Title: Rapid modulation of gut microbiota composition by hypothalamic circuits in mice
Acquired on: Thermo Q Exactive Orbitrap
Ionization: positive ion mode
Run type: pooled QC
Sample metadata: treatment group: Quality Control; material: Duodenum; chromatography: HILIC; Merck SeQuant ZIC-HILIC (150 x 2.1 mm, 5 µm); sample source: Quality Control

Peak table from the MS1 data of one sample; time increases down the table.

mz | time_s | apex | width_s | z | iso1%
283.9978 | 882 | 5.1e4 | 26 | - | -
252.1440 | 882 | 5.0e4 | 51 | - | -
154.0974 | 882 | 4.9e4 | 61 | - | -
786.5981 | 882 | 4.6e4 | 35 | - | -
132.1130 | 882 | 4.4e4 | 84 | - | -
172.1331 | 882 | 4.1e4 | 186 | - | -
154.0611 | 882 | 3.8e4 | 68 | - | -
174.1237 | 882 | 3.6e4 | 32 | - | -
79.9897 | 885 | 7.6e5 | 29 | - | -
184.0825 | 885 | 5.8e5 | 16 | - | -
184.0072 | 885 | 2.2e5 | 16 | - | -
214.6469 | 885 | 1.5e5 | 16 | - | -
432.2800 | 885 | 5.8e4 | 325 | - | -
325.0244 | 885 | 4.5e4 | 22 | - | -
228.1341 | 885 | 2.9e4 | 23 | - | -
105.1103 | 885 | 2.5e4 | 45 | - | -
269.1604 | 888 | 4.3e5 | 13 | - | -
428.2863 | 888 | 2.6e5 | 16 | - | -
184.1387 | 888 | 1.2e5 | 22 | - | -
304.0317 | 888 | 5.2e4 | 26 | - | -
72.0445 | 888 | 2.8e4 | 35 | - | -
145.1084 | 888 | 2.6e4 | 52 | - | -
176.1134 | 892 | 1.3e6 | 22 | - | -
146.0811 | 892 | 1.2e6 | 19 | 1 | 6
198.1236 | 892 | 1.0e6 | 13 | - | -
138.0913 | 892 | 7.5e5 | 160 | 1 | 9
125.0759 | 892 | 7.2e5 | 35 | - | -
72.0808 | 892 | 6.9e5 | 13 | 1 | 6
117.0739 | 892 | 5.6e5 | 22 | - | -
121.0647 | 892 | 5.1e5 | 19 | - | -
162.0760 | 892 | 3.4e5 | 39 | - | -
79.0431 | 892 | 3.3e5 | 26 | - | -
70.0653 | 892 | 3.2e5 | 39 | - | -
177.1022 | 892 | 2.7e5 | 48 | - | -
152.0541 | 892 | 2.4e5 | 16 | - | -
129.1046 | 892 | 2.0e5 | 22 | - | -
138.0490 | 892 | 1.9e5 | 48 | - | -
160.0757 | 892 | 1.9e5 | 35 | - | -
91.0520 | 892 | 1.9e5 | 29 | - | -
121.0811 | 892 | 1.5e5 | 32 | - | -
